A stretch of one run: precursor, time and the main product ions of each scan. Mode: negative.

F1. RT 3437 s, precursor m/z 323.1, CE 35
mass/charge & Height \\
101.0 & 21 \\
112.9 & 37 \\
130.9 & 8 \\
142.9 & 30 \\
160.9 & 100 \\
179.0 & 26 \\
203.1 & 16 \\
221.1 & 18 \\
233.1 & 91 \\
235.2 & 7 \\
263.0 & 10 \\
277.1 & 15 \\
279.2 & 15 \\
305.1 & 52 \\

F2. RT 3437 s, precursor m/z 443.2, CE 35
mass/charge & Height \\
153.1 & 24 \\
179.0 & 8 \\
219.1 & 6 \\
263.1 & 100 \\
397.0 & 3 \\
399.2 & 3 \\
425.2 & 5 \\

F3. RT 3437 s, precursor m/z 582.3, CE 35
mass/charge & Height \\
342.3 & 11 \\
436.2 & 7 \\
462.3 & 100 \\

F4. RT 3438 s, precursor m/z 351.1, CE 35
mass/charge & Height \\
173.0 & 4 \\
275.1 & 4 \\
289.1 & 3 \\
291.1 & 3 \\
305.1 & 100 \\
307.3 & 4 \\
323.1 & 5 \\
332.1 & 4 \\
333.2 & 9 \\

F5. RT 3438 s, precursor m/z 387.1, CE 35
mass/charge & Height \\
145.0 & 8 \\
263.0 & 7 \\
281.2 & 4 \\
285.3 & 6 \\
291.2 & 4 \\
307.2 & 20 \\
322.8 & 5 \\
325.2 & 9 \\
327.1 & 3 \\
341.1 & 100 \\
343.2 & 11 \\
351.3 & 4 \\
369.1 & 58 \\
377.5 & 3 \\

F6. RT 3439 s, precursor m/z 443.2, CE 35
mass/charge & Height \\
153.0 & 29 \\
179.0 & 9 \\
201.2 & 3 \\
219.2 & 10 \\
263.1 & 100 \\
353.3 & 4 \\
397.2 & 7 \\
399.2 & 3 \\
407.3 & 4 \\
425.3 & 3 \\

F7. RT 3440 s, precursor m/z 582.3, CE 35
mass/charge & Height \\
342.2 & 12 \\
436.3 & 14 \\
462.3 & 100 \\

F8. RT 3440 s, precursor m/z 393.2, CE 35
mass/charge & Height \\
126.9 & 12 \\
128.1 & 3 \\
145.1 & 34 \\
203.2 & 22 \\
247.2 & 6 \\
331.3 & 8 \\
347.0 & 17 \\
349.3 & 15 \\
364.8 & 4 \\
373.2 & 5 \\
375.4 & 100 \\

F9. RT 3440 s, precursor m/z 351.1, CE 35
mass/charge & Height \\
142.9 & 6 \\
171.1 & 3 \\
173.0 & 6 \\
289.2 & 3 \\
305.0 & 100 \\
307.2 & 4 \\
323.2 & 11 \\
332.3 & 4 \\
333.2 & 14 \\

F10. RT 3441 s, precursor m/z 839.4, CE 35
mass/charge & Height \\
330.5 & 3 \\
370.5 & 4 \\
497.1 & 4 \\
573.3 & 5 \\
713.5 & 4 \\
738.3 & 9 \\
779.3 & 4 \\
793.2 & 100 \\
795.7 & 5 \\
801.0 & 6 \\
822.5 & 4 \\
823.6 & 11 \\

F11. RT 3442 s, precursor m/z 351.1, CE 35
mass/charge & Height \\
173.1 & 5 \\
179.0 & 3 \\
289.0 & 4 \\
305.1 & 100 \\
307.2 & 8 \\
315.3 & 3 \\
323.2 & 9 \\
332.3 & 4 \\
333.1 & 10 \\

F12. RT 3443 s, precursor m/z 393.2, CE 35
mass/charge & Height \\
127.0 & 4 \\
128.0 & 5 \\
145.1 & 36 \\
203.2 & 24 \\
229.0 & 4 \\
247.1 & 5 \\
331.3 & 5 \\
333.2 & 4 \\
347.2 & 17 \\
349.2 & 19 \\
357.2 & 8 \\
375.3 & 100 \\

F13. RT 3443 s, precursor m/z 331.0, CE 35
mass/charge & Height \\
234.9 & 3 \\
313.3 & 7 \\
316.1 & 100 \\

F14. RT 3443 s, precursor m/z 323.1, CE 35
mass/charge & Height \\
113.0 & 51 \\
114.0 & 26 \\
143.1 & 28 \\
161.0 & 82 \\
162.0 & 98 \\
183.1 & 44 \\
233.3 & 30 \\
234.1 & 87 \\
264.2 & 21 \\
278.0 & 37 \\
279.9 & 90 \\
284.5 & 21 \\
306.2 & 100 \\
314.6 & 32 \\

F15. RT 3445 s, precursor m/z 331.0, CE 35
mass/charge & Height \\
313.2 & 6 \\
316.1 & 100 \\

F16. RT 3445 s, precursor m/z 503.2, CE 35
mass/charge & Height \\
161.0 & 21 \\
179.0 & 18 \\
323.2 & 100 \\
340.3 & 17 \\
341.3 & 37 \\
405.1 & 21 \\
412.8 & 30 \\
431.4 & 20 \\
439.6 & 18 \\
441.5 & 24 \\
457.3 & 24 \\
459.3 & 56 \\
483.2 & 16 \\
485.2 & 44 \\

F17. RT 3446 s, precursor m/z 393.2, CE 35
mass/charge & Height \\
127.0 & 4 \\
145.0 & 35 \\
203.1 & 26 \\
248.3 & 4 \\
287.2 & 4 \\
299.1 & 5 \\
315.3 & 5 \\
331.2 & 5 \\
332.9 & 5 \\
347.2 & 36 \\
349.1 & 18 \\
349.9 & 3 \\
375.3 & 100 \\

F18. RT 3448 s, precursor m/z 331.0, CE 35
mass/charge & Height \\
313.3 & 3 \\
316.1 & 100 \\

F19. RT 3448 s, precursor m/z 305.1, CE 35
mass/charge & Height \\
101.0 & 8 \\
113.0 & 9 \\
125.0 & 13 \\
127.0 & 10 \\
143.0 & 30 \\
179.0 & 8 \\
215.1 & 11 \\
227.1 & 12 \\
243.2 & 19 \\
245.2 & 11 \\
261.1 & 8 \\
269.2 & 10 \\
286.3 & 34 \\
287.2 & 100 \\

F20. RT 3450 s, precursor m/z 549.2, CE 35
mass/charge & Height \\
259.2 & 4 \\
277.1 & 3 \\
326.1 & 4 \\
435.2 & 4 \\
437.5 & 5 \\
453.1 & 3 \\
477.6 & 3 \\
487.3 & 8 \\
491.5 & 5 \\
503.2 & 100 \\
505.1 & 5 \\
519.2 & 8 \\
530.5 & 12 \\
531.2 & 9 \\

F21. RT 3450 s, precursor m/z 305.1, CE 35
mass/charge & Height \\
100.9 & 8 \\
125.0 & 15 \\
142.9 & 37 \\
161.1 & 10 \\
179.0 & 11 \\
197.0 & 9 \\
215.1 & 12 \\
227.1 & 12 \\
243.2 & 11 \\
261.0 & 9 \\
269.1 & 14 \\
275.1 & 12 \\
286.3 & 57 \\
287.3 & 100 \\

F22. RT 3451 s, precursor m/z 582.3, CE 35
mass/charge & Height \\
342.2 & 17 \\
343.2 & 8 \\
436.4 & 6 \\
437.4 & 11 \\
462.3 & 84 \\
463.4 & 100 \\
537.2 & 3 \\
555.4 & 3 \\

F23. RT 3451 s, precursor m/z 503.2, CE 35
mass/charge & Height \\
161.1 & 47 \\
179.0 & 52 \\
221.2 & 38 \\
262.7 & 39 \\
323.2 & 100 \\
331.0 & 31 \\
397.4 & 22 \\
413.3 & 40 \\
414.4 & 21 \\
443.5 & 25 \\
453.3 & 20 \\
457.2 & 46 \\
459.2 & 74 \\
485.2 & 63 \\

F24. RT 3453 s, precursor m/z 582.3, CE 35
mass/charge & Height \\
342.2 & 14 \\
343.3 & 9 \\
436.3 & 7 \\
437.4 & 9 \\
462.3 & 100 \\
463.4 & 100 \\

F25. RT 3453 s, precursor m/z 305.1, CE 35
mass/charge & Height \\
112.9 & 9 \\
125.0 & 11 \\
127.0 & 11 \\
142.9 & 23 \\
161.0 & 13 \\
197.1 & 9 \\
215.1 & 25 \\
227.2 & 8 \\
243.3 & 12 \\
245.0 & 9 \\
261.4 & 8 \\
277.1 & 7 \\
286.4 & 30 \\
287.3 & 100 \\

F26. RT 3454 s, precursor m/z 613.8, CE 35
mass/charge & Height \\
257.1 & 12 \\
462.2 & 13 \\
463.3 & 59 \\
467.4 & 55 \\
477.4 & 73 \\
478.3 & 15 \\
481.4 & 9 \\
491.7 & 23 \\
492.5 & 50 \\
493.4 & 100 \\
494.5 & 21 \\
545.2 & 12 \\
569.2 & 21 \\
595.3 & 17 \\

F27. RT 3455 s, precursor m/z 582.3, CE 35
mass/charge & Height \\
342.3 & 14 \\
343.3 & 4 \\
436.3 & 10 \\
437.3 & 4 \\
462.3 & 100 \\
463.3 & 53 \\

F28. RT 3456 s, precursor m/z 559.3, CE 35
mass/charge & Height \\
453.5 & 54 \\
471.3 & 17 \\
487.5 & 15 \\
497.3 & 76 \\
513.1 & 4 \\
515.3 & 100 \\
541.5 & 3 \\

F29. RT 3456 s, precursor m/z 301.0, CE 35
mass/charge & Height \\
150.9 & 91 \\
152.0 & 56 \\
171.2 & 11 \\
179.0 & 100 \\
180.1 & 79 \\
193.1 & 14 \\
257.2 & 13 \\
258.0 & 21 \\
265.2 & 9 \\
273.2 & 8 \\
274.1 & 38 \\
281.2 & 8 \\
283.2 & 55 \\
284.3 & 20 \\

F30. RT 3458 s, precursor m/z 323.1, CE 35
mass/charge & Height \\
101.0 & 19 \\
113.0 & 29 \\
125.0 & 7 \\
143.0 & 29 \\
160.9 & 100 \\
179.0 & 17 \\
203.1 & 12 \\
221.0 & 18 \\
233.0 & 79 \\
235.2 & 8 \\
275.1 & 6 \\
277.1 & 10 \\
293.1 & 8 \\
305.2 & 44 \\

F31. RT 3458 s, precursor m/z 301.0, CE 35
mass/charge & Height \\
150.9 & 81 \\
151.9 & 59 \\
171.0 & 7 \\
179.0 & 98 \\
180.0 & 100 \\
193.0 & 8 \\
240.1 & 9 \\
258.1 & 37 \\
265.3 & 9 \\
273.1 & 9 \\
274.2 & 31 \\
281.3 & 14 \\
283.2 & 39 \\
284.3 & 9 \\

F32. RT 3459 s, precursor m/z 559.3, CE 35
mass/charge & Height \\
453.3 & 38 \\
471.4 & 18 \\
487.4 & 11 \\
491.4 & 3 \\
497.4 & 65 \\
515.4 & 100 \\
517.3 & 3 \\
541.3 & 5 \\
551.2 & 3 \\

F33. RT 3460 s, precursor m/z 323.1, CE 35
mass/charge & Height \\
101.0 & 18 \\
112.9 & 34 \\
119.0 & 8 \\
125.0 & 8 \\
143.0 & 29 \\
161.0 & 100 \\
179.0 & 21 \\
203.1 & 11 \\
221.1 & 17 \\
233.1 & 85 \\
235.2 & 10 \\
275.1 & 9 \\
277.1 & 8 \\
305.2 & 56 \\

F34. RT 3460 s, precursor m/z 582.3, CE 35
mass/charge & Height \\
342.2 & 13 \\
436.4 & 8 \\
462.4 & 100 \\

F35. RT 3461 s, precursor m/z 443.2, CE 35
mass/charge & Height \\
143.0 & 3 \\
153.0 & 7 \\
161.0 & 3 \\
179.0 & 29 \\
201.3 & 3 \\
219.2 & 100 \\
263.0 & 54 \\
396.8 & 4 \\
399.2 & 4 \\
425.1 & 5 \\

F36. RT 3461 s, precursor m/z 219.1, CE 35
mass/charge & Height \\
186.2 & 5 \\
201.1 & 100 \\
204.1 & 41 \\

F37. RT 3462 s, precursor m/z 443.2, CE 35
mass/charge & Height \\
153.0 & 4 \\
179.0 & 27 \\
219.2 & 100 \\
263.0 & 53 \\

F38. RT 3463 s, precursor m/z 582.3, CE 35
mass/charge & Height \\
342.2 & 12 \\
436.3 & 9 \\
462.3 & 100 \\

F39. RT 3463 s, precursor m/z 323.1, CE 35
mass/charge & Height \\
100.8 & 21 \\
113.0 & 34 \\
119.0 & 8 \\
143.0 & 32 \\
160.9 & 100 \\
178.9 & 18 \\
203.1 & 8 \\
221.0 & 15 \\
233.0 & 87 \\
235.1 & 9 \\
275.1 & 7 \\
277.2 & 11 \\
279.2 & 7 \\
305.2 & 53 \\

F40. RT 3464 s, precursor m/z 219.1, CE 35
mass/charge & Height \\
186.1 & 4 \\
201.1 & 100 \\
204.1 & 45 \\
219.2 & 3 \\

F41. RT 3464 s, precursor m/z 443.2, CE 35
mass/charge & Height \\
143.0 & 5 \\
161.0 & 4 \\
178.9 & 41 \\
180.1 & 4 \\
219.1 & 100 \\
220.2 & 49 \\
262.9 & 54 \\
263.5 & 6 \\
264.2 & 27 \\
399.3 & 4 \\
400.2 & 8 \\
425.6 & 9 \\
426.3 & 6 \\
427.2 & 3 \\

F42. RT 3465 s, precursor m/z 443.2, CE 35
mass/charge & Height \\
153.1 & 3 \\
179.0 & 28 \\
201.1 & 4 \\
219.1 & 100 \\
262.9 & 42 \\

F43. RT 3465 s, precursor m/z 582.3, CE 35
mass/charge & Height \\
342.2 & 13 \\
436.4 & 7 \\
462.3 & 100 \\

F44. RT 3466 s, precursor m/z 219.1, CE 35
mass/charge & Height \\
186.2 & 4 \\
201.1 & 100 \\
204.1 & 42 \\

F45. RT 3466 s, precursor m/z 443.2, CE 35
mass/charge & Height \\
160.8 & 3 \\
179.0 & 36 \\
180.1 & 5 \\
219.1 & 100 \\
220.1 & 69 \\
262.9 & 59 \\
264.1 & 25 \\
356.2 & 3 \\
372.0 & 3 \\
373.1 & 3 \\
399.4 & 6 \\
425.3 & 6 \\
426.3 & 3 \\

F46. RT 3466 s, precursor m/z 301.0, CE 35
mass/charge & Height \\
108.1 & 6 \\
150.9 & 63 \\
151.9 & 65 \\
179.0 & 100 \\
180.0 & 87 \\
194.0 & 11 \\
230.1 & 8 \\
240.2 & 8 \\
257.0 & 14 \\
258.1 & 47 \\
273.0 & 7 \\
274.1 & 28 \\
283.3 & 24 \\
284.3 & 8 \\

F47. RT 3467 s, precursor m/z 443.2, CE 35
mass/charge & Height \\
178.9 & 34 \\
180.0 & 4 \\
219.1 & 100 \\
220.2 & 37 \\
262.9 & 51 \\
264.0 & 18 \\
399.3 & 4 \\
425.9 & 5 \\

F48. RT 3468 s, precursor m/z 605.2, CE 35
mass/charge & Height \\
179.0 & 13 \\
219.0 & 12 \\
323.0 & 17 \\
341.1 & 100 \\
400.0 & 8 \\
425.1 & 6 \\
443.4 & 11 \\
459.7 & 5 \\
483.3 & 5 \\
484.4 & 8 \\
516.1 & 6 \\
559.3 & 5 \\
561.5 & 5 \\
587.3 & 19 \\

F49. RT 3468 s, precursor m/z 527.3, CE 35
mass/charge & Height \\
153.1 & 29 \\
187.2 & 18 \\
201.1 & 21 \\
219.1 & 64 \\
263.1 & 33 \\
329.4 & 22 \\
389.1 & 32 \\
423.5 & 21 \\
431.1 & 19 \\
480.6 & 25 \\
481.3 & 100 \\
499.2 & 22 \\
509.2 & 45 \\
510.4 & 22 \\

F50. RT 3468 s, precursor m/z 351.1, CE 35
mass/charge & Height \\
173.1 & 5 \\
305.1 & 100 \\
306.7 & 3 \\
307.3 & 7 \\
315.4 & 4 \\
323.2 & 10 \\
333.2 & 14 \\

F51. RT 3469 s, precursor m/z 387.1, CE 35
mass/charge & Height \\
241.1 & 4 \\
255.2 & 5 \\
291.3 & 21 \\
297.3 & 5 \\
307.4 & 13 \\
314.0 & 5 \\
322.8 & 7 \\
327.1 & 4 \\
341.2 & 100 \\
343.2 & 9 \\
351.3 & 9 \\
367.2 & 12 \\
369.1 & 81 \\
370.1 & 4 \\

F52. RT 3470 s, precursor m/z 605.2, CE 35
mass/charge & Height \\
219.2 & 18 \\
257.0 & 12 \\
262.4 & 22 \\
263.1 & 14 \\
340.5 & 12 \\
341.2 & 100 \\
493.4 & 23 \\
515.6 & 14 \\
559.3 & 20 \\
560.7 & 14 \\
561.5 & 14 \\
587.4 & 28 \\
595.6 & 15 \\
596.4 & 22 \\

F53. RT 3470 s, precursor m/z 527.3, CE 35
mass/charge & Height \\
219.2 & 73 \\
263.2 & 25 \\
354.7 & 24 \\
365.3 & 27 \\
431.3 & 22 \\
439.1 & 20 \\
465.3 & 15 \\
473.5 & 18 \\
479.5 & 20 \\
481.3 & 100 \\
482.7 & 13 \\
497.6 & 14 \\
508.6 & 19 \\
509.6 & 45 \\

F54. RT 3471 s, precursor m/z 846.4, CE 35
mass/charge & Height \\
538.3 & 9 \\
581.3 & 42 \\
582.3 & 100 \\
670.2 & 3 \\
755.3 & 3 \\
758.6 & 13 \\
801.5 & 6 \\
802.3 & 27 \\
816.2 & 5 \\
828.1 & 14 \\
830.8 & 4 \\

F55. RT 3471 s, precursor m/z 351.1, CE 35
mass/charge & Height \\
172.9 & 4 \\
178.9 & 5 \\
275.0 & 4 \\
305.0 & 100 \\
307.2 & 11 \\
323.2 & 14 \\
333.4 & 8 \\

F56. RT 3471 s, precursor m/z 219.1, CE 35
mass/charge & Height \\
164.1 & 4 \\
186.2 & 6 \\
201.1 & 100 \\
202.1 & 36 \\
204.1 & 61 \\
205.2 & 15 \\
219.2 & 4 \\

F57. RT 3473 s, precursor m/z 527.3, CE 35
mass/charge & Height \\
201.0 & 31 \\
219.2 & 81 \\
262.9 & 60 \\
365.5 & 42 \\
378.5 & 45 \\
425.1 & 28 \\
431.1 & 55 \\
481.3 & 27 \\
482.5 & 38 \\
483.4 & 89 \\
498.8 & 71 \\
507.6 & 55 \\
509.1 & 100 \\
510.1 & 47 \\

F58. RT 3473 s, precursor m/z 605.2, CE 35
mass/charge & Height \\
178.9 & 13 \\
202.9 & 9 \\
262.7 & 8 \\
300.1 & 6 \\
323.1 & 6 \\
341.2 & 100 \\
425.2 & 8 \\
458.5 & 7 \\
484.4 & 13 \\
559.4 & 7 \\
561.3 & 19 \\
568.9 & 12 \\
587.0 & 18 \\
587.7 & 9 \\

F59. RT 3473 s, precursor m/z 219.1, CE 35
mass/charge & Height \\
164.2 & 3 \\
186.1 & 5 \\
201.1 & 100 \\
202.1 & 36 \\
204.1 & 61 \\
205.1 & 17 \\
219.1 & 4 \\

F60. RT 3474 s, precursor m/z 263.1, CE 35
mass/charge & Height \\
111.0 & 3 \\
112.2 & 3 \\
153.1 & 15 \\
154.1 & 11 \\
162.0 & 3 \\
202.1 & 11 \\
205.2 & 7 \\
219.6 & 13 \\
220.2 & 100 \\
246.0 & 11 \\

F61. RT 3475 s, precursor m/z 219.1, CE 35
mass/charge & Height \\
164.2 & 4 \\
186.1 & 6 \\
201.1 & 100 \\
202.1 & 35 \\
204.1 & 60 \\
205.2 & 15 \\
219.2 & 4 \\

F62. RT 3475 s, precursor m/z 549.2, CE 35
mass/charge & Height \\
219.3 & 9 \\
257.2 & 6 \\
267.1 & 7 \\
285.2 & 93 \\
287.4 & 11 \\
347.2 & 7 \\
379.3 & 7 \\
386.5 & 8 \\
412.9 & 6 \\
461.4 & 30 \\
503.3 & 100 \\
505.3 & 17 \\
531.3 & 44 \\
538.6 & 8 \\

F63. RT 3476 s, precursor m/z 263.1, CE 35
mass/charge & Height \\
153.0 & 16 \\
154.0 & 17 \\
202.2 & 5 \\
219.1 & 13 \\
220.1 & 100 \\
246.0 & 6 \\

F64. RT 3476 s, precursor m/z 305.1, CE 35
mass/charge & Height \\
113.0 & 8 \\
124.9 & 21 \\
143.0 & 35 \\
161.0 & 15 \\
197.0 & 10 \\
215.1 & 16 \\
227.3 & 11 \\
243.2 & 20 \\
261.2 & 7 \\
268.4 & 7 \\
269.3 & 8 \\
275.2 & 22 \\
286.3 & 47 \\
287.2 & 100 \\

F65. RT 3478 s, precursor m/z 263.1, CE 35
mass/charge & Height \\
153.1 & 12 \\
154.1 & 12 \\
202.1 & 5 \\
205.1 & 6 \\
219.1 & 5 \\
220.1 & 100 \\
246.2 & 8 \\

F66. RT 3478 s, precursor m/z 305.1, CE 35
mass/charge & Height \\
96.9 & 9 \\
125.0 & 9 \\
126.9 & 8 \\
143.0 & 26 \\
161.0 & 13 \\
179.1 & 7 \\
197.1 & 8 \\
227.1 & 10 \\
243.0 & 13 \\
261.3 & 10 \\
268.8 & 7 \\
275.2 & 15 \\
286.2 & 37 \\
287.2 & 100 \\

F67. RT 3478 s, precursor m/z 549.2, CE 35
mass/charge & Height \\
219.3 & 18 \\
285.1 & 47 \\
355.0 & 5 \\
395.7 & 5 \\
433.3 & 9 \\
453.2 & 9 \\
477.6 & 6 \\
501.5 & 5 \\
503.3 & 100 \\
505.2 & 22 \\
511.3 & 5 \\
530.8 & 12 \\
531.5 & 7 \\
532.5 & 7 \\

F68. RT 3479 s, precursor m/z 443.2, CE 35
mass/charge & Height \\
179.0 & 13 \\
180.0 & 9 \\
181.0 & 12 \\
219.2 & 100 \\
220.1 & 65 \\
221.1 & 31 \\
263.0 & 34 \\
263.9 & 45 \\
264.9 & 16 \\
373.3 & 7 \\
398.8 & 9 \\
399.4 & 14 \\
409.5 & 8 \\
427.2 & 22 \\

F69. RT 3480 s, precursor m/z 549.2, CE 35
mass/charge & Height \\
219.2 & 8 \\
285.2 & 30 \\
349.4 & 5 \\
359.3 & 5 \\
361.2 & 4 \\
417.5 & 5 \\
433.5 & 6 \\
453.1 & 4 \\
477.4 & 5 \\
487.3 & 12 \\
503.2 & 100 \\
505.1 & 18 \\
518.1 & 5 \\
531.4 & 17 \\

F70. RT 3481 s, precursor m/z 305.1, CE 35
mass/charge & Height \\
113.0 & 22 \\
125.0 & 15 \\
127.0 & 14 \\
143.0 & 27 \\
161.0 & 18 \\
214.9 & 15 \\
227.1 & 13 \\
243.2 & 11 \\
245.2 & 9 \\
261.1 & 19 \\
269.2 & 14 \\
275.1 & 16 \\
286.5 & 54 \\
287.2 & 100 \\

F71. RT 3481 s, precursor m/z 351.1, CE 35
mass/charge & Height \\
143.0 & 3 \\
173.0 & 5 \\
305.1 & 100 \\
307.2 & 9 \\
323.2 & 6 \\
332.4 & 4 \\
333.3 & 8 \\

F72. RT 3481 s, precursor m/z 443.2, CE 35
mass/charge & Height \\
179.0 & 21 \\
180.1 & 19 \\
181.0 & 17 \\
219.1 & 100 \\
220.0 & 76 \\
221.2 & 52 \\
262.9 & 34 \\
264.0 & 51 \\
265.0 & 47 \\
381.2 & 22 \\
399.2 & 33 \\
401.2 & 15 \\
409.3 & 18 \\
427.1 & 35 \\

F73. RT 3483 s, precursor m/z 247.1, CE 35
mass/charge & Height \\
229.1 & 100 \\

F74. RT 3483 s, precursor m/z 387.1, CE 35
mass/charge & Height \\
231.2 & 7 \\
262.8 & 5 \\
285.1 & 5 \\
287.2 & 5 \\
291.2 & 23 \\
325.2 & 12 \\
329.4 & 6 \\
341.2 & 100 \\
343.0 & 15 \\
351.2 & 6 \\
367.2 & 8 \\
368.2 & 8 \\
369.3 & 80 \\
370.3 & 7 \\

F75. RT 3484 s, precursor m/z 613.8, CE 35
mass/charge & Height \\
299.0 & 24 \\
349.1 & 15 \\
377.0 & 15 \\
417.3 & 13 \\
433.2 & 25 \\
462.4 & 20 \\
467.4 & 16 \\
477.2 & 24 \\
492.4 & 40 \\
493.4 & 100 \\
494.4 & 35 \\
567.2 & 37 \\
569.4 & 44 \\
595.1 & 30 \\

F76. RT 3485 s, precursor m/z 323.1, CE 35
mass/charge & Height \\
100.9 & 27 \\
113.0 & 33 \\
119.0 & 7 \\
130.9 & 9 \\
143.0 & 24 \\
161.0 & 100 \\
179.0 & 17 \\
203.1 & 15 \\
221.0 & 12 \\
233.0 & 80 \\
275.0 & 7 \\
277.2 & 10 \\
293.2 & 6 \\
305.1 & 51 \\

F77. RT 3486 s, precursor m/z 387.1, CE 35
mass/charge & Height \\
160.9 & 5 \\
250.9 & 4 \\
263.1 & 9 \\
291.2 & 20 \\
297.1 & 4 \\
307.2 & 10 \\
313.4 & 8 \\
341.1 & 100 \\
342.2 & 5 \\
343.2 & 17 \\
351.2 & 7 \\
367.4 & 4 \\
368.4 & 11 \\
369.3 & 67 \\

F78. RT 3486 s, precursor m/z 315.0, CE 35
mass/charge & Height \\
300.1 & 100 \\

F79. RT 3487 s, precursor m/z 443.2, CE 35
mass/charge & Height \\
179.0 & 15 \\
201.1 & 4 \\
219.1 & 100 \\
262.9 & 52 \\

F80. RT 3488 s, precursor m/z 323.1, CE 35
mass/charge & Height \\
100.9 & 16 \\
112.9 & 28 \\
124.9 & 7 \\
142.9 & 31 \\
155.0 & 6 \\
161.0 & 100 \\
179.0 & 16 \\
203.1 & 9 \\
221.0 & 20 \\
233.1 & 76 \\
275.2 & 6 \\
277.1 & 9 \\
293.1 & 7 \\
305.1 & 46 \\

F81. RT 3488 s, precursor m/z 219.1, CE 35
mass/charge & Height \\
186.1 & 4 \\
201.1 & 100 \\
204.1 & 46 \\

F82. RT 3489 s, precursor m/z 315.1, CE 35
mass/charge & Height \\
300.1 & 100 \\

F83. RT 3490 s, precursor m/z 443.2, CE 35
mass/charge & Height \\
179.0 & 17 \\
201.2 & 4 \\
219.2 & 100 \\
263.0 & 61 \\

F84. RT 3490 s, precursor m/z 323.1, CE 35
mass/charge & Height \\
100.9 & 22 \\
113.0 & 31 \\
118.9 & 5 \\
125.0 & 8 \\
143.0 & 25 \\
160.9 & 100 \\
167.0 & 5 \\
178.9 & 13 \\
203.0 & 11 \\
221.1 & 15 \\
233.1 & 77 \\
235.2 & 8 \\
277.1 & 8 \\
305.0 & 53 \\

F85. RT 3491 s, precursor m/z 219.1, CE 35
mass/charge & Height \\
186.2 & 3 \\
201.1 & 100 \\
204.1 & 44 \\

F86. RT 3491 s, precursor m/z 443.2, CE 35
mass/charge & Height \\
179.0 & 14 \\
180.1 & 10 \\
219.1 & 100 \\
220.2 & 56 \\
262.9 & 46 \\
264.0 & 49 \\
340.2 & 4 \\
397.5 & 5 \\
398.4 & 4 \\
399.2 & 6 \\
400.1 & 4 \\
415.5 & 4 \\
422.0 & 4 \\
427.1 & 4 \\

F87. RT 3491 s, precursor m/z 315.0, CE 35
mass/charge & Height \\
300.0 & 100 \\

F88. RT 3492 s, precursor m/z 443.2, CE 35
mass/charge & Height \\
179.0 & 17 \\
219.1 & 100 \\
263.0 & 73 \\

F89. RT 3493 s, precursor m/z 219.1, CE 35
mass/charge & Height \\
186.1 & 4 \\
201.1 & 100 \\
204.1 & 47 \\

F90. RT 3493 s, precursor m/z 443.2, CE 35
mass/charge & Height \\
153.0 & 10 \\
162.0 & 10 \\
179.1 & 13 \\
219.2 & 91 \\
220.2 & 72 \\
262.9 & 100 \\
263.9 & 71 \\
300.1 & 7 \\
340.0 & 18 \\
348.5 & 7 \\
356.1 & 8 \\
396.3 & 7 \\
400.0 & 13 \\
425.3 & 12 \\

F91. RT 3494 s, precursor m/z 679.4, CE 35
mass/charge & Height \\
341.3 & 3 \\
419.7 & 4 \\
455.4 & 100 \\
487.0 & 3 \\
499.3 & 5 \\
517.4 & 9 \\
535.2 & 4 \\
589.3 & 3 \\
632.5 & 7 \\
633.5 & 6 \\
635.5 & 8 \\
643.5 & 3 \\
656.1 & 8 \\
660.9 & 5 \\

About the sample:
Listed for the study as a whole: food metagenome, blank sample
Instrument: LTQ-FT (Thermo Fisher Scientific)
Sample: organism: food metagenome; food: Honey
Study: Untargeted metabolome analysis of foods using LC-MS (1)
